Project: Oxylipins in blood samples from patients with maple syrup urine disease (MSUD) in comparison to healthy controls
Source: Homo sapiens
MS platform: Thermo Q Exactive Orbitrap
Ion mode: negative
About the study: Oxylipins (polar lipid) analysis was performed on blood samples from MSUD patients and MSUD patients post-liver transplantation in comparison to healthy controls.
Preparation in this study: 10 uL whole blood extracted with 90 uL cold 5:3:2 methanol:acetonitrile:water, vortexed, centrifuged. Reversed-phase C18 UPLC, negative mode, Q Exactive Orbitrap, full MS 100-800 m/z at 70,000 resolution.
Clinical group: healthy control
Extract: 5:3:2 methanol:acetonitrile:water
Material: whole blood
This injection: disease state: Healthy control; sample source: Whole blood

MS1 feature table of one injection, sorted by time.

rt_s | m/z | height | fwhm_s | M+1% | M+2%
82 | 370.886 | 1.0e5 | 45 | - | -
82 | 156.085 | 9.2e4 | 51 | - | -
82 | 197.129 | 8.2e4 | 16 | - | -
82 | 204.966 | 7.2e4 | 6 | - | -
82 | 266.151 | 7.2e4 | 6 | - | -
82 | 270.146 | 6.8e4 | 15 | - | -
82 | 138.018 | 6.6e4 | 7 | - | -
82 | 364.877 | 6.5e4 | 14 | - | -
82 | 156.998 | 5.9e4 | 2 | - | -
83 | 153.102 | 4.4e5 | 58 | - | -
83 | 157.097 | 2.4e5 | 28 | - | -
83 | 146.081 | 2.1e5 | 42 | - | -
83 | 183.113 | 1.7e5 | 53 | - | -
83 | 132.065 | 1.4e5 | 52 | - | -
83 | 243.135 | 8.4e4 | 22 | - | -
83 | 155.902 | 6.8e4 | 7 | - | -
83 | 613.142 | 5.5e4 | 4 | - | -
83 | 429.011 | 5.2e4 | 2 | - | -
83 | 151.087 | 2.5e5 | 58 | - | -
83 | 236.140 | 1.4e5 | 54 | - | -
83 | 156.077 | 1.3e5 | 57 | - | -
83 | 172.097 | 1.2e5 | 28 | - | -
83 | 182.081 | 1.2e5 | 29 | - | -
83 | 184.097 | 1.2e5 | 41 | - | -
83 | 170.081 | 1.1e5 | 53 | - | -
83 | 230.997 | 1.0e5 | 12 | - | -
83 | 248.140 | 1.0e5 | 53 | - | -
83 | 184.108 | 8.5e4 | 36 | - | -
83 | 128.090 | 5.6e4 | 6 | - | -
83 | 180.912 | 3.0e5 | 88 | - | -
83 | 114.055 | 6.6e4 | 10 | - | -
83 | 116.931 | 5.6e4 | 3 | - | -
83 | 136.939 | 5.4e4 | 4 | - | -
83 | 155.070 | 5.3e4 | 2 | - | -
84 | 199.882 | 1.0e5 | 52 | - | -
84 | 354.922 | 8.5e4 | 40 | - | -
84 | 282.146 | 6.8e4 | 11 | - | -
84 | 354.909 | 6.0e4 | 4 | - | -
84 | 139.086 | 1.2e5 | 44 | - | -
84 | 443.920 | 6.8e4 | 5 | - | -
84 | 114.074 | 6.1e4 | 3 | - | -
84 | 214.108 | 6.1e4 | 4 | - | -
84 | 102.018 | 5.8e4 | 8 | - | -
84 | 277.131 | 4.7e4 | 4 | - | -
85 | 317.864 | 1.1e5 | 45 | - | -
85 | 406.883 | 7.9e4 | 9 | - | -
85 | 154.894 | 1.2e5 | 64 | - | -
85 | 294.146 | 1.1e5 | 43 | - | -
85 | 118.050 | 7.9e4 | 40 | - | -
85 | 198.113 | 5.8e4 | 6 | - | -
86 | 154.086 | 1.8e5 | 53 | - | -
86 | 226.918 | 1.6e5 | 74 | - | -
86 | 210.124 | 1.1e5 | 45 | - | -
86 | 232.922 | 6.0e4 | 2 | - | -
86 | 118.941 | 4.9e4 | 3 | - | -
87 | 146.024 | 1.3e5 | 11 | - | -
87 | 164.947 | 2.3e5 | 92 | - | -
87 | 116.932 | 5.6e4 | 2 | - | -
87 | 199.892 | 5.6e4 | 7 | - | -
87 | 195.113 | 1.0e5 | 47 | - | -
87 | 168.066 | 8.7e4 | 42 | - | -
88 | 140.082 | 1.2e5 | 57 | - | -
88 | 126.074 | 6.4e4 | 3 | - | -
88 | 103.013 | 6.0e4 | 4 | - | -
88 | 320.872 | 1.2e5 | 50 | - | -
88 | 203.001 | 1.1e5 | 23 | - | -
88 | 261.073 | 7.0e4 | 7 | - | -
88 | 237.135 | 6.0e4 | 2 | - | -
89 | 219.125 | 1.1e5 | 59 | - | -
89 | 579.027 | 8.4e4 | 10 | - | -
89 | 150.055 | 7.6e4 | 19 | - | -
89 | 310.932 | 6.4e4 | 17 | - | -
89 | 126.018 | 5.7e4 | 3 | - | -
89 | 143.045 | 4.1e5 | 60 | - | -
89 | 229.119 | 7.4e4 | 23 | - | -
89 | 133.059 | 6.8e4 | 5 | - | -
89 | 213.124 | 1.1e5 | 41 | - | -
89 | 104.024 | 5.6e4 | 2 | - | -
90 | 114.074 | 5.9e4 | 2 | - | -
91 | 223.108 | 7.9e4 | 38 | - | -
91 | 128.932 | 1.9e5 | 166 | - | -
91 | 254.115 | 8.8e4 | 41 | - | -
92 | 141.066 | 4.2e5 | 62 | - | -
92 | 198.088 | 3.6e5 | 56 | - | -
92 | 197.093 | 3.4e5 | 56 | - | -
92 | 208.109 | 3.4e5 | 56 | - | -
92 | 108.044 | 3.2e5 | 55 | - | -
92 | 111.055 | 2.8e5 | 60 | - | -
92 | 179.082 | 2.8e5 | 56 | - | -
92 | 163.087 | 2.3e5 | 58 | - | -
92 | 256.130 | 2.0e5 | 40 | - | -
92 | 212.104 | 1.8e5 | 56 | - | -
92 | 192.114 | 1.5e5 | 58 | - | -
92 | 142.061 | 1.2e5 | 52 | - | -
92 | 193.109 | 1.2e5 | 57 | - | -
92 | 252.135 | 1.1e5 | 42 | - | -
92 | 227.104 | 8.9e4 | 45 | - | -
92 | 150.055 | 8.0e4 | 3 | - | -
92 | 124.058 | 5.7e4 | 5 | - | -
92 | 236.104 | 3.3e5 | 57 | - | -
92 | 181.097 | 2.8e5 | 57 | - | -
92 | 222.088 | 2.8e5 | 30 | - | -
92 | 604.906 | 2.6e5 | 62 | - | -
92 | 168.113 | 2.0e5 | 58 | - | -
92 | 193.098 | 1.3e5 | 54 | - | -
92 | 136.893 | 1.1e5 | 37 | - | -
92 | 242.115 | 1.0e5 | 54 | - | -
92 | 277.131 | 8.4e4 | 5 | - | -
92 | 234.099 | 7.2e4 | 2 | - | -
92 | 226.083 | 6.6e4 | 2 | - | -
92 | 268.130 | 6.3e4 | 4 | - | -
92 | 263.152 | 6.2e4 | 3 | - | -
93 | 185.117 | 7.2e4 | 23 | - | -
93 | 173.117 | 6.7e4 | 6 | - | -
93 | 107.049 | 1.9e5 | 14 | - | -
93 | 153.946 | 6.8e4 | 5 | - | -
94 | 321.870 | 1.8e5 | 53 | - | -
94 | 199.072 | 1.3e5 | 27 | - | -
94 | 463.196 | 1.2e5 | 15 | - | -
94 | 136.892 | 9.9e4 | 5 | - | -
94 | 366.877 | 7.8e4 | 37 | - | -
94 | 198.885 | 6.8e4 | 12 | - | -
94 | 182.093 | 4.2e5 | 59 | - | -
94 | 179.101 | 1.5e5 | 60 | - | -
94 | 181.072 | 9.6e4 | 25 | - | -
94 | 188.856 | 7.7e4 | 32 | - | -
94 | 275.152 | 7.6e4 | 27 | - | -
94 | 138.018 | 6.4e4 | 6 | - | -
94 | 188.006 | 7.9e4 | 8 | - | -
94 | 116.923 | 5.9e4 | 11 | - | -
95 | 207.011 | 7.5e4 | 10 | - | -
95 | 452.802 | 7.5e4 | 15 | - | -
95 | 187.015 | 6.0e4 | 2 | - | -
96 | 170.093 | 1.9e5 | 59 | - | -
96 | 251.115 | 1.4e5 | 29 | - | -
96 | 385.851 | 1.0e5 | 58 | - | -
96 | 159.077 | 8.3e4 | 40 | - | -
96 | 202.083 | 6.5e4 | 17 | - | -
96 | 167.101 | 6.5e4 | 8 | - | -
96 | 270.146 | 5.7e4 | 2 | - | -
96 | 342.102 | 7.9e4 | 9 | - | -
96 | 259.130 | 6.7e4 | 12 | - | -
96 | 282.146 | 6.3e4 | 4 | - | -
96 | 152.082 | 1.8e5 | 59 | - | -
96 | 185.117 | 6.7e4 | 9 | - | -
96 | 153.077 | 6.2e4 | 3 | - | -
97 | 154.097 | 1.4e5 | 60 | - | -
97 | 240.099 | 1.2e5 | 27 | - | -
97 | 150.055 | 7.6e4 | 4 | - | -
97 | 129.066 | 2.3e5 | 41 | - | -
97 | 207.113 | 7.3e4 | 11 | - | -
98 | 199.108 | 1.5e5 | 54 | - | -
98 | 208.072 | 9.6e4 | 31 | - | -
98 | 163.050 | 9.2e4 | 28 | - | -
98 | 265.131 | 8.2e4 | 28 | - | -
98 | 361.874 | 7.2e4 | 32 | - | -
98 | 335.874 | 4.5e5 | 52 | - | -
98 | 254.067 | 8.8e4 | 4 | - | -
98 | 215.103 | 1.0e5 | 56 | - | -
98 | 158.035 | 6.1e4 | 4 | - | -
99 | 136.892 | 9.6e4 | 10 | - | -
99 | 268.130 | 6.1e4 | 5 | - | -
99 | 132.922 | 2.1e5 | 242 | - | -
99 | 131.060 | 1.2e5 | 42 | - | -
99 | 364.877 | 6.4e4 | 3 | - | -
99 | 100.003 | 5.9e4 | 5 | - | -
100 | 220.109 | 2.5e5 | 38 | - | -
100 | 105.044 | 2.4e5 | 64 | - | -
100 | 224.104 | 2.1e5 | 38 | - | -
100 | 238.120 | 1.1e5 | 52 | - | -
100 | 226.119 | 9.0e4 | 34 | - | -
100 | 252.099 | 7.7e4 | 5 | - | -
100 | 124.058 | 6.3e4 | 18 | - | -
100 | 221.104 | 2.4e5 | 32 | - | -
100 | 222.124 | 1.4e5 | 57 | - | -
100 | 223.120 | 1.0e5 | 49 | - | -
100 | 263.115 | 8.9e4 | 29 | - | -
100 | 122.060 | 7.9e4 | 41 | - | -
100 | 263.152 | 6.2e4 | 6 | - | -
100 | 149.082 | 5.9e4 | 5 | - | -
100 | 147.055 | 1.8e5 | 62 | - | -
100 | 191.082 | 9.3e4 | 33 | - | -
100 | 255.088 | 5.8e4 | 2 | - | -
101 | 169.097 | 3.1e5 | 57 | - | -
101 | 196.108 | 2.5e5 | 58 | - | -
101 | 185.092 | 1.5e5 | 60 | - | -
101 | 170.056 | 1.0e5 | 29 | - | -
101 | 250.120 | 1.0e5 | 45 | - | -
101 | 214.083 | 9.5e4 | 32 | - | -
101 | 135.019 | 8.8e4 | 24 | - | -
101 | 473.953 | 8.4e4 | 102 | - | -
101 | 173.056 | 8.0e4 | 37 | - | -
101 | 220.084 | 7.6e4 | 16 | - | -
101 | 225.088 | 6.0e4 | 6 | - | -
101 | 241.109 | 5.6e4 | 3 | - | -
101 | 168.077 | 3.8e5 | 65 | - | -
101 | 228.099 | 9.8e4 | 39 | - | -
101 | 242.105 | 6.7e4 | 5 | - | -
101 | 185.056 | 6.4e4 | 7 | - | -
102 | 119.060 | 1.2e5 | 63 | - | -
